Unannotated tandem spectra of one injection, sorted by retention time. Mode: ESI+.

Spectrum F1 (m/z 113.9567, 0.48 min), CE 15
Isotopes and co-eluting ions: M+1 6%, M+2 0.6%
54.149 <37>, 57.869 <56>, 59.452 <28>, 110.106 <100>

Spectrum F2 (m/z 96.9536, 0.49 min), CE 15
75.518 <100>

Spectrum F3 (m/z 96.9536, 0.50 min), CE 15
54.860 <100>, 75.586 <21>

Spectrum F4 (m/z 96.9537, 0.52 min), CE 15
92.640 <100>

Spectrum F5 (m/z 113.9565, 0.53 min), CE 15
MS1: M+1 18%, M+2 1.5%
62.128 <100>

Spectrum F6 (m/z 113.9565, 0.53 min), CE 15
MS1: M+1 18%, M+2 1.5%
91.607 <100>

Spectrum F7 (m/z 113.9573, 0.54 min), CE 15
54.551 <30>, 63.283 <37>, 65.829 <49>, 67.782 <32>, 79.729 <73>, 82.628 <100>, 88.701 <29>, 90.761 <31>, 97.043 <32>, 97.241 <25>, 107.377 <25>

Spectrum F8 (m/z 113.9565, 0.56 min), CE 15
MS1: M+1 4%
55.454 <34>, 74.309 <100>, 104.984 <63>, 105.920 <54>, 107.528 <25>

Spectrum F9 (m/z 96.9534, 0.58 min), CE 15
50.177 <24>, 51.132 <21>, 64.629 <100>, 65.597 <52>, 68.123 <22>, 72.723 <42>

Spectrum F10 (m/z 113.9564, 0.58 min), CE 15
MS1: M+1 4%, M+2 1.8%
63.292 <100>

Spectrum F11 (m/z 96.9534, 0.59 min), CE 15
81.121 <100>

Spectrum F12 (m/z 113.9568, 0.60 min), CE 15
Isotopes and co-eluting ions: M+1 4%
63.807 <60>, 78.483 <91>, 84.626 <49>, 89.867 <100>, 106.534 <51>

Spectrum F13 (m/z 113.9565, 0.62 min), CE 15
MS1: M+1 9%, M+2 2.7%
93.535 <81>, 103.590 <100>

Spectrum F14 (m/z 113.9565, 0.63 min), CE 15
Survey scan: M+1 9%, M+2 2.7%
60.148 <82>, 72.931 <100>

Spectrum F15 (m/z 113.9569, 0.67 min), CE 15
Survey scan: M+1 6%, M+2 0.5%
85.197 <100>

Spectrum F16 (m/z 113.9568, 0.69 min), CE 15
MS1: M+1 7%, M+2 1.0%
74.504 <100>, 83.534 <30>, 86.372 <37>

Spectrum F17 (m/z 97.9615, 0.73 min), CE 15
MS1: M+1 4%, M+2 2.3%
96.972 <100>

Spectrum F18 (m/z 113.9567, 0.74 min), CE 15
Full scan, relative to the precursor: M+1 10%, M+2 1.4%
98.956 <100>

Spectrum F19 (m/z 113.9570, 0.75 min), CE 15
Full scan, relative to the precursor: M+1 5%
54.213 <15>, 63.873 <51>, 65.750 <15>, 82.938 <24>, 83.272 <23>, 84.845 <60>, 86.828 <33>, 95.809 <100>, 113.956 <23>

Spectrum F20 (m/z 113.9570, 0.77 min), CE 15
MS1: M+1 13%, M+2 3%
70.035 <80>, 71.591 <70>, 85.054 <63>, 103.279 <100>

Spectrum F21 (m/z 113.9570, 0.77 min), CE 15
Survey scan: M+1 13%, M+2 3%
113.958 <100>

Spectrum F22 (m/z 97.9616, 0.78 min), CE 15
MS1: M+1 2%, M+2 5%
75.343 <96>, 75.799 <100>, 82.387 <58>

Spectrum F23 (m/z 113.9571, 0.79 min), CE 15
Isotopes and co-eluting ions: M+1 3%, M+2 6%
114.085 <100>

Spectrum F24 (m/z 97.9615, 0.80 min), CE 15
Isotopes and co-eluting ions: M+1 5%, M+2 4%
51.756 <100>, 56.193 <100>, 57.724 <77>, 65.097 <86>

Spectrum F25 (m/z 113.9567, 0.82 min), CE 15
64.922 <94>, 89.337 <46>, 91.047 <94>, 97.463 <49>, 99.881 <100>, 105.192 <86>

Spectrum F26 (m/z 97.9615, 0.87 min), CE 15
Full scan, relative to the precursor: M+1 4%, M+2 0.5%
81.929 <100>

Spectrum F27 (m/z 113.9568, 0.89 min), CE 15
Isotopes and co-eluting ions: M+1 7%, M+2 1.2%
50.594 <42>, 53.280 <45>, 61.287 <100>, 65.290 <42>, 68.626 <67>, 83.946 <61>, 111.320 <61>

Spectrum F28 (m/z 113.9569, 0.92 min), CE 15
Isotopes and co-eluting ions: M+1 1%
68.874 <63>, 94.179 <79>, 99.945 <37>, 103.406 <100>, 106.563 <39>

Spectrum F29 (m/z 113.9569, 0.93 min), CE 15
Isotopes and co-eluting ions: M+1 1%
72.930 <100>

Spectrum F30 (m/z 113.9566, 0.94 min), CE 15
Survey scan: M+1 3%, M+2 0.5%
58.966 <35>, 95.081 <100>, 98.032 <24>, 106.062 <47>, 113.955 <30>

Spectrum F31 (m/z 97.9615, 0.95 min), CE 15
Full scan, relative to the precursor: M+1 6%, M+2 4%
82.575 <100>

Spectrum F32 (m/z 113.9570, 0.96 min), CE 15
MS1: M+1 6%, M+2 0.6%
77.962 <20>, 89.864 <56>, 94.615 <100>, 102.530 <20>, 109.105 <83>

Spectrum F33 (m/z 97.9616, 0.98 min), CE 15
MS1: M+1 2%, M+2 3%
55.205 <45>, 72.576 <38>, 75.557 <34>, 76.694 <100>, 79.242 <41>

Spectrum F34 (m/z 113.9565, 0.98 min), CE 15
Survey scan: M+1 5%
69.037 <100>, 90.591 <88>, 103.143 <72>

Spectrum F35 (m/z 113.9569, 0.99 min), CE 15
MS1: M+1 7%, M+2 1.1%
51.128 <100>, 51.284 <31>, 55.799 <40>, 58.620 <31>, 65.624 <58>, 65.958 <70>, 76.844 <41>, 111.597 <31>

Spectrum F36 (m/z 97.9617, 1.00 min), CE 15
67.761 <100>

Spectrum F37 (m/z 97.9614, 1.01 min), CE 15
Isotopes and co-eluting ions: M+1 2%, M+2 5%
58.509 <100>, 73.281 <61>, 81.728 <94>, 85.635 <67>

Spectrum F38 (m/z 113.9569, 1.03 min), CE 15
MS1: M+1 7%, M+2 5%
72.932 <100>

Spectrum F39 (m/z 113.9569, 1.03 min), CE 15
70.038 <100>, 91.906 <67>, 96.966 <46>, 97.934 <76>

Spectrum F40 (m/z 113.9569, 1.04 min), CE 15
78.228 <100>

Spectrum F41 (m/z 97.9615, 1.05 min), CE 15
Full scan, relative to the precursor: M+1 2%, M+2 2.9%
97.070 <100>

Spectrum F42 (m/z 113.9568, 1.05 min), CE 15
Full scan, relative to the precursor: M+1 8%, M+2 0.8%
60.045 <47>, 62.016 <59>, 86.965 <97>, 95.997 <100>

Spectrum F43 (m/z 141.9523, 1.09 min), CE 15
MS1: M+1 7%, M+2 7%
70.201 <77>, 90.015 <64>, 92.089 <100>, 103.162 <64>

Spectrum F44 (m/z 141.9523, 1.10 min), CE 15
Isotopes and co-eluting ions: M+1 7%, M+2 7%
100.951 <100>

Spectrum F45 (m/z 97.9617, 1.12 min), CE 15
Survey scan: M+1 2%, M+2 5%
51.592 <25>, 59.531 <21>, 68.507 <100>, 71.240 <26>, 78.344 <22>, 95.944 <47>, 96.434 <54>

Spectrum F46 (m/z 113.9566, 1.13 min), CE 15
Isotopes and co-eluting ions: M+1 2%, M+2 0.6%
97.554 <100>

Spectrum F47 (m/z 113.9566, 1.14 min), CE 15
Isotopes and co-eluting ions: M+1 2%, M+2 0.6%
72.930 <100>, 96.952 <100>

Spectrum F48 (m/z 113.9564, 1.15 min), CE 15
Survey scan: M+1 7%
71.012 <56>, 90.640 <92>, 108.121 <100>

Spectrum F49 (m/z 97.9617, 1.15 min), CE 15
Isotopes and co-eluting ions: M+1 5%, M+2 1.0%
65.215 <100>

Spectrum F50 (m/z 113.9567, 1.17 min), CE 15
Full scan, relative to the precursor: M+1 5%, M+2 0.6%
84.978 <39>, 91.657 <100>, 93.816 <31>, 97.382 <47>, 110.458 <58>

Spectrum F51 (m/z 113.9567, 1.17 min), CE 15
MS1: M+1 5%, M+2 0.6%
56.194 <100>, 56.205 <94>

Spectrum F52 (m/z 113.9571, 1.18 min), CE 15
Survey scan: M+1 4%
50.283 <37>, 52.382 <65>, 66.801 <74>, 66.972 <100>, 83.850 <34>, 85.933 <33>, 95.530 <42>

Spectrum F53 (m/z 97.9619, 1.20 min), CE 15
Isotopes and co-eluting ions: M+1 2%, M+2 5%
62.669 <52>, 68.777 <72>, 72.417 <100>, 92.565 <48>, 95.947 <93>

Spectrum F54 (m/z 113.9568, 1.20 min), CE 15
82.376 <37>, 88.757 <100>, 90.780 <20>

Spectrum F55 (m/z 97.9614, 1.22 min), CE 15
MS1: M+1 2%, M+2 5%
68.279 <100>, 94.166 <47>

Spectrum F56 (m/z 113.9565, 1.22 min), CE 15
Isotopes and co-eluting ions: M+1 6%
69.482 <100>

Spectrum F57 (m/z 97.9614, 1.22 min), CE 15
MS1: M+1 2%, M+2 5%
89.025 <100>

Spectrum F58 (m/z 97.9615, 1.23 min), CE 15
59.733 <29>, 60.737 <28>, 60.832 <61>, 62.190 <100>, 68.088 <50>, 73.031 <43>, 92.302 <62>

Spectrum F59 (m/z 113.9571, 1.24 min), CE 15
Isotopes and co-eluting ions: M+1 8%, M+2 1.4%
72.931 <100>

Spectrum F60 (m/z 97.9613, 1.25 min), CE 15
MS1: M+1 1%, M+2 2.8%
51.729 <100>, 73.039 <78>, 81.189 <37>

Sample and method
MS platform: Waters SYNAPT G2-S
